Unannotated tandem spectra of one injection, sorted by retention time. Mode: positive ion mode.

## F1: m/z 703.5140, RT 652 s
over 30%: m/z 703.5132
5 to 30%: m/z 591.3860	592.3877
up to 5%: m/z 97.0723	147.0921	203.1616	286.1286	304.1422	322.1531	350.1542	409.3720	434.2934	462.2781	479.2603	480.2605	565.4579	593.3938	644.5671	647.4525	700.5494	701.5333

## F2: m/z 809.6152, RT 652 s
over 30%: m/z 809.6147
up to 5%: m/z 184.0527	527.3518	555.2206	583.2559	685.4611	806.6226	806.7065	807.6163

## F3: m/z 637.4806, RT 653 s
over 30%: m/z 637.4801
5 to 30%: m/z 84.9993	297.1952	353.2006
up to 5%: m/z 95.0586	97.0753	99.0166	107.0592	112.0491	117.0306	135.0933	144.0792	171.0514	175.1297	177.1420	181.0635	195.1541	267.2585	285.2664	295.1802	298.2005	323.2058	354.2068	577.4584	578.4643	579.4670	634.4744	635.4973

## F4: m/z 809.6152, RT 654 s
over 30%: m/z 809.6150
up to 5%: m/z 184.0549	527.3482	528.3563	583.2584	685.4634	806.6338	807.6150	807.7104

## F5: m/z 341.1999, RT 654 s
over 30%: m/z 341.1974
5 to 30%: m/z 46.0180	91.0239	97.0387	297.2098	339.1778

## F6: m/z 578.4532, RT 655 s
over 30%: m/z 196.0766	578.4526
5 to 30%: m/z 197.0806

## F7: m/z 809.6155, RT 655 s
over 30%: m/z 809.6147
up to 5%: m/z 123.0988	148.0978	163.1278	184.0522	196.0536	196.1182	226.9368	234.0972	287.1871	343.1804	369.3352	527.3612	555.2219	578.4596	583.2553	584.2501	609.4915	611.5592	641.5472	685.4661	686.4500	727.5657	744.5325	806.6067	807.4847	807.6318	807.7084

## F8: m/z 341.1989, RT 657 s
over 30%: m/z 341.1992
5 to 30%: m/z 339.1840
up to 5%: m/z 209.0627

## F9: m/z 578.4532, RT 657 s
over 30%: m/z 196.0761	578.4514
5 to 30%: m/z 197.0788	335.2468	575.3958
up to 5%: m/z 105.0454	109.0759	119.0624	131.0617	145.0790	149.1098	171.0975	173.1109	175.1286	207.1547	235.1140	277.1296	284.2286	300.3122	319.2533	325.2035	328.3488	535.5270	546.4835	575.4681	575.5089	576.3719	576.4672

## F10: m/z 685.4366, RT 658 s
over 30%: m/z 685.4365

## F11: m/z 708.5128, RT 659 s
over 30%: m/z 495.2624	551.3267	552.3293	607.3897	608.3937	663.4534	664.4562
5 to 30%: m/z 439.1969	496.2659	553.3341	609.3977	665.4601
up to 5%: m/z 383.1333	440.2036	497.2674	705.5667	706.5492	708.5146

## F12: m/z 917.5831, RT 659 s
over 30%: m/z 579.2583	639.2807	640.2858	885.5565	886.5589	917.5821
5 to 30%: m/z 503.2435	521.2512	552.2698	553.2745	565.2436	580.2623	606.2457	607.2546	608.2579	641.2845	799.5563	800.5597	887.5574
up to 5%: m/z 480.2496	504.2451	547.2256	566.2441	581.2659	638.2747	843.5458	858.5675	859.5701

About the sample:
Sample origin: Sarcophyton glaucum
Mass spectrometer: maXis
Material: soft coral, dried
Setting: marine, 5-30 m depth
Extract: dichloromethane-methanol (1:1)
Method: C18 reverse phase, ESI positive, maXis
Study: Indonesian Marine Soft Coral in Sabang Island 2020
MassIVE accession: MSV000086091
